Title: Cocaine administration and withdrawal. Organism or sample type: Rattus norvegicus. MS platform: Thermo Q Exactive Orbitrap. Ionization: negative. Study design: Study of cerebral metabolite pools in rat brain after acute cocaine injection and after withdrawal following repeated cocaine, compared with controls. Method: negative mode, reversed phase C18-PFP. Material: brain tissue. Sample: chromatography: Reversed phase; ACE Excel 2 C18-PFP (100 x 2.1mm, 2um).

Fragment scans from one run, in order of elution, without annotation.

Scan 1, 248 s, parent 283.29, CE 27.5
strong (>30%): 265.18 221.14
medium (5-30%): 266.16 222.18

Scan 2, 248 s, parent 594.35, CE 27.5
strong (>30%): 576.27 514.26 496.33
medium (5-30%): 577.23 515.30 497.30

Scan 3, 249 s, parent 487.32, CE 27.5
strong (>30%): 470.23 469.32 468.47 444.22 443.11 442.25 412.36 324.33
medium (5-30%): 464.04 441.34 424.46 359.34 325.19 220.54

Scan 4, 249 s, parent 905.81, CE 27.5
strong (>30%): 890.73 797.64 788.69 783.05 782.40 767.71
medium (5-30%): 891.48 881.79 799.01 798.40 783.94 773.60 768.53 718.67

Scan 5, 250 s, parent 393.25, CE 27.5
strong (>30%): 313.25
medium (5-30%): 314.31
weak (<5%): 375.12

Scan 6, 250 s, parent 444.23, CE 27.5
strong (>30%): 426.22 400.33 315.24 146.09 128.00
medium (5-30%): 427.30 401.34 382.33 354.33 316.28 314.25 271.25
weak (<5%): 253.24

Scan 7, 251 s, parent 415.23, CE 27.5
strong (>30%): 371.12 355.06
medium (5-30%): 397.23 396.27 372.20 356.03 338.16
weak (<5%): 398.33 339.06

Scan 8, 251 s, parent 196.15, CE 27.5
strong (>30%): 96.84
weak (<5%): 98.99

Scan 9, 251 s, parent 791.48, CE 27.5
strong (>30%): 776.48 767.17 766.56
medium (5-30%): 777.20 771.05
weak (<5%): 775.15

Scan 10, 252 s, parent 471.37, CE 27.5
strong (>30%): 453.33 427.29 409.28 396.32 356.38 352.32
medium (5-30%): 454.38 428.35 410.35 397.38 357.40 353.39 339.31
weak (<5%): 414.39

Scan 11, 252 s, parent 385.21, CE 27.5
strong (>30%): 305.04
medium (5-30%): 306.12

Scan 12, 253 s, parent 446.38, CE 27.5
strong (>30%): 428.32 402.25
medium (5-30%): 429.28 427.51 403.43 384.28 317.16 273.21 146.03 127.97
weak (<5%): 407.04 318.22 316.24 261.99

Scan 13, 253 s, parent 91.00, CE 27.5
strong (>30%): 90.90
medium (5-30%): 70.97
weak (<5%): 88.91 58.91

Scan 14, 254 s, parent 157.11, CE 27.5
strong (>30%): 157.09
medium (5-30%): 112.95
weak (<5%): 139.02 138.17 128.98 124.93 114.02 111.06 84.98

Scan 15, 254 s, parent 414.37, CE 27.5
strong (>30%): 396.34 370.29 352.29 339.30
medium (5-30%): 397.27 371.35 357.34 355.01 353.34 340.26 338.05 321.21 277.24
weak (<5%): 356.02

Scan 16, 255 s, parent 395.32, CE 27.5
strong (>30%): 378.34 377.24 351.14 350.26 333.12 324.25 314.26 310.15
medium (5-30%): 376.09 365.24 349.43 319.23 306.91 265.17

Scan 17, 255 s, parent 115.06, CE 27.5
strong (>30%): 114.95
medium (5-30%): 70.93
weak (<5%): 97.02

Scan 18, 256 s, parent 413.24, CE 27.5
strong (>30%): 396.29 370.43 352.39 339.26
medium (5-30%): 395.47 394.22 357.22 354.99 338.18 321.32 294.19 277.29
weak (<5%): 334.50 326.02

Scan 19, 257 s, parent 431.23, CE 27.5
strong (>30%): 304.11 159.92
medium (5-30%): 392.15 391.12 386.53 325.06 288.21 162.04 160.93
weak (<5%): 412.91 412.14 387.22 379.63 345.00

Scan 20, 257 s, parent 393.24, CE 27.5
strong (>30%): 313.24
medium (5-30%): 314.21
weak (<5%): 375.30

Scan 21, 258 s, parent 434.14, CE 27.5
strong (>30%): 390.19

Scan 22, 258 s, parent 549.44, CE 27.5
strong (>30%): 531.40 487.36 463.37
medium (5-30%): 532.40 488.45 464.46

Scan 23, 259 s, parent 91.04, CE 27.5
strong (>30%): 90.89
medium (5-30%): 70.98
weak (<5%): 88.99 75.05 58.96

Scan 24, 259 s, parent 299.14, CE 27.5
strong (>30%): 224.07
medium (5-30%): 283.06 281.99 281.00 255.14 237.21 225.13 185.12 180.15 112.96
weak (<5%): 206.05 130.96

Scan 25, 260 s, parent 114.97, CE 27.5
strong (>30%): 114.97
weak (<5%): 96.91 70.91

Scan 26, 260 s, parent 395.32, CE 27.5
strong (>30%): 394.95 377.01 376.10 351.16
medium (5-30%): 393.05 378.01 365.08 352.23 324.10 322.87 289.16 265.14 231.99 154.12

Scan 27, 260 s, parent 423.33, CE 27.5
strong (>30%): 405.14 404.17 378.09 154.00
medium (5-30%): 407.13 406.09 392.40 390.17 379.15 363.17 345.15 342.63 322.50 185.98

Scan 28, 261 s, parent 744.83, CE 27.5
strong (>30%): 734.98
medium (5-30%): 735.86 699.80
weak (<5%): 729.14 709.67 703.51 696.90

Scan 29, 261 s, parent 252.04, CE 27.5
strong (>30%): 125.92
medium (5-30%): 234.02 233.06 206.97 126.98 97.96
weak (<5%): 208.15 206.12

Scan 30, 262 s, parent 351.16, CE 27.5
strong (>30%): 333.17 178.87
medium (5-30%): 332.06 319.23 315.31 306.37 294.96 251.16 193.11 189.09 160.95 142.89 119.06 112.96
